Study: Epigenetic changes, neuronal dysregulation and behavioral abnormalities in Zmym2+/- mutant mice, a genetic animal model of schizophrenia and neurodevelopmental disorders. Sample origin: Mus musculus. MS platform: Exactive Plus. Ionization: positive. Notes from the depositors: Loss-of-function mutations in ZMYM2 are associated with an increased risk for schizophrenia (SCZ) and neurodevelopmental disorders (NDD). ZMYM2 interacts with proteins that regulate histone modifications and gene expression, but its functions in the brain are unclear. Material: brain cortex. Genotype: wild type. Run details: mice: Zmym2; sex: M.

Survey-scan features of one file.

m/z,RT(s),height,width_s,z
873.597,356,4.7e5,3,-
770.536,356,4.6e5,4,-
746.594,356,3.8e5,2,-
287.285,356,2.1e5,3,-
344.313,356,6.1e5,3,-
540.462,356,3.4e5,4,-
570.472,356,2.9e5,4,-
399.325,356,2.5e5,3,-
317.305,356,2.3e5,3,-
455.372,356,2.3e5,4,-
514.410,356,2.1e5,6,-
486.416,356,2.0e5,13,-
598.468,356,1.8e5,3,-
357.300,356,2.9e5,5,-
384.306,357,4.9e5,7,-
521.306,357,3.0e5,6,-
528.426,357,2.9e5,5,-
483.404,357,2.2e5,10,-
461.241,357,2.0e5,2,-
472.248,357,2.6e5,5,-
376.322,357,5.4e5,2,-
512.431,357,3.3e5,12,-
484.400,357,2.4e5,1,-
383.316,357,1.8e5,2,-
783.663,357,2.1e5,2,-
554.442,357,1.4e5,5,-
458.420,357,1.4e5,3,-
515.289,358,2.5e5,4,-
385.331,358,3.4e5,4,-
414.321,358,2.5e5,3,-
467.279,358,2.2e5,2,-
364.257,358,2.0e5,17,-
584.489,358,2.0e5,6,-
749.598,358,1.8e5,2,-
332.288,358,1.5e5,9,-
370.295,358,1.4e5,2,-
558.437,358,1.1e5,2,-
421.335,358,1.4e5,1,-
460.258,358,3.1e5,7,-
407.293,358,2.1e5,6,-
495.405,358,1.7e5,2,-
407.314,358,1.6e5,3,-
339.289,358,1.3e5,1,-
584.452,358,9.0e4,4,-
229.199,358,8.4e4,5,-
284.295,359,1.7e5,29,-
354.336,359,1.5e5,5,-
502.305,359,1.2e5,2,-
593.259,359,1.0e5,2,-
641.518,359,7.6e4,2,-
493.388,359,1.1e5,3,-
414.358,359,1.0e5,5,-
440.382,359,1.0e5,4,-
527.450,359,9.4e4,6,-
465.357,359,7.6e4,4,-
595.383,359,7.9e5,7,-
369.336,359,2.0e5,4,-
393.336,359,1.7e5,3,-
542.442,359,1.6e5,6,-
712.577,359,1.3e5,7,-
255.232,359,1.1e5,3,-
374.327,359,9.9e4,2,-
336.290,359,9.2e4,2,-
400.341,359,8.4e4,7,-
724.572,359,7.9e4,4,-
513.435,359,7.4e4,5,-
394.329,359,7.2e4,57,-
442.389,360,2.3e5,5,-
428.373,360,1.6e5,7,1
400.378,360,1.1e5,8,-
433.330,360,1.0e5,3,-
258.206,360,9.0e4,4,-
302.305,360,1.0e5,70,-
391.319,360,1.3e5,2,-
377.268,360,1.0e5,3,-
546.401,360,9.6e4,26,1
457.408,360,9.3e4,4,-
524.551,360,7.9e4,33,-
425.363,360,5.7e5,4,1
447.345,360,1.8e5,5,-
376.322,360,1.3e5,1,-
654.531,360,1.2e5,7,1
389.342,360,1.0e5,5,-
376.362,360,9.8e4,2,-
479.410,360,9.2e4,1,-
627.502,360,8.0e4,2,-
363.288,360,7.5e4,3,-
459.351,360,7.0e4,3,-
407.352,361,2.8e5,8,-
596.385,361,1.9e5,4,-
417.369,361,9.6e4,7,-
456.405,361,2.8e5,5,-
539.431,361,8.3e4,2,-
600.484,361,8.1e4,6,-
656.509,361,7.2e4,5,-
401.342,361,3.8e5,5,-
781.633,361,8.5e4,3,-
711.575,362,2.1e5,6,-
331.321,363,9.2e4,4,-
436.400,363,8.5e4,3,-
392.375,364,7.4e4,3,-
383.352,365,2.0e5,10,-
771.575,365,3.6e5,3,1
525.463,365,9.7e4,9,1
449.338,365,3.7e5,4,1
626.349,366,1.4e5,3,1
279.159,366,2.7e5,4,1
404.314,366,8.8e4,86,1
429.241,366,1.2e5,4,1
322.310,366,7.8e4,3,-
358.309,367,3.3e5,4,-
408.309,367,1.9e5,87,-
416.374,367,2.5e5,12,1
367.369,367,1.7e5,3,1
497.419,368,1.4e5,23,-
552.403,369,1.6e5,4,1
413.363,369,1.3e5,4,-
441.335,369,8.1e4,3,1
363.326,370,7.3e4,11,-
331.340,371,7.6e4,35,-
388.342,371,3.2e5,4,1
393.298,371,6.3e5,4,1
402.358,371,5.8e5,4,1
259.190,372,8.6e4,4,-
448.239,372,8.9e4,3,-
351.288,372,1.1e5,5,1
401.342,373,1.2e5,5,-
385.235,374,1.5e5,35,-
324.326,374,1.3e5,4,-
374.303,375,9.6e4,86,-
370.355,375,7.3e4,3,-
395.314,376,3.9e5,3,1
369.352,376,2.0e5,3,-
373.332,376,1.4e5,3,1
367.336,376,7.6e4,4,-
353.305,376,8.8e4,6,-
464.387,377,1.3e5,3,-
427.355,378,1.2e5,3,1
437.340,378,9.4e4,3,1
467.387,378,9.2e4,3,1
397.347,378,8.8e4,3,-
471.424,380,7.3e4,8,-
439.379,380,4.1e5,5,1
397.368,380,1.5e5,10,1
405.300,380,1.4e5,11,-
470.421,380,2.1e5,6,-
461.361,380,1.6e5,4,1
421.368,380,1.6e5,7,1
514.448,381,1.2e5,47,-
369.231,381,1.3e5,4,-
355.252,381,1.2e5,4,-
323.226,381,2.8e5,4,1
391.213,381,1.7e5,3,1
459.201,381,9.6e4,3,-
607.497,381,8.9e4,2,-
519.402,381,7.3e4,17,-
554.478,381,1.6e5,65,-
383.247,381,1.6e5,4,1
365.303,384,7.8e5,3,1
688.500,384,1.3e5,3,1
566.442,384,1.1e5,4,1
343.321,384,1.3e5,3,-
355.321,385,4.6e5,5,1
385.347,385,4.0e5,4,1
367.319,385,4.0e5,4,1
409.329,385,3.9e5,7,1
571.398,385,2.6e5,4,1
377.303,385,1.7e5,5,-
418.390,385,1.3e5,4,-
345.337,385,1.1e5,3,-
638.422,385,9.5e4,4,1
431.393,385,7.2e4,13,-
425.339,385,7.7e5,4,1
372.348,385,1.9e5,8,1
434.400,385,7.5e4,4,-
334.308,386,3.0e5,3,1
343.369,386,1.5e5,3,1
511.436,386,1.2e5,16,-
632.396,386,7.4e4,4,-
430.390,386,2.4e5,13,-
449.154,388,4.9e5,29,-
659.483,388,7.2e4,4,2
615.456,389,8.4e4,3,2
450.158,390,1.1e5,32,-
593.443,391,8.5e4,3,2
571.429,391,7.2e4,3,2
378.337,392,9.9e4,4,-
234.951,392,7.3e4,38,-
549.416,392,1.2e5,3,-
718.633,392,1.0e5,4,1
398.374,393,2.9e5,4,1
385.331,393,2.2e5,5,-
701.620,393,1.1e5,2,1
411.431,393,1.0e5,3,-
254.248,393,7.5e4,4,-
376.298,393,6.7e5,5,1
383.400,393,1.2e5,4,-
226.217,393,1.0e5,5,-
303.304,393,1.4e5,3,1
437.447,393,1.3e5,5,-
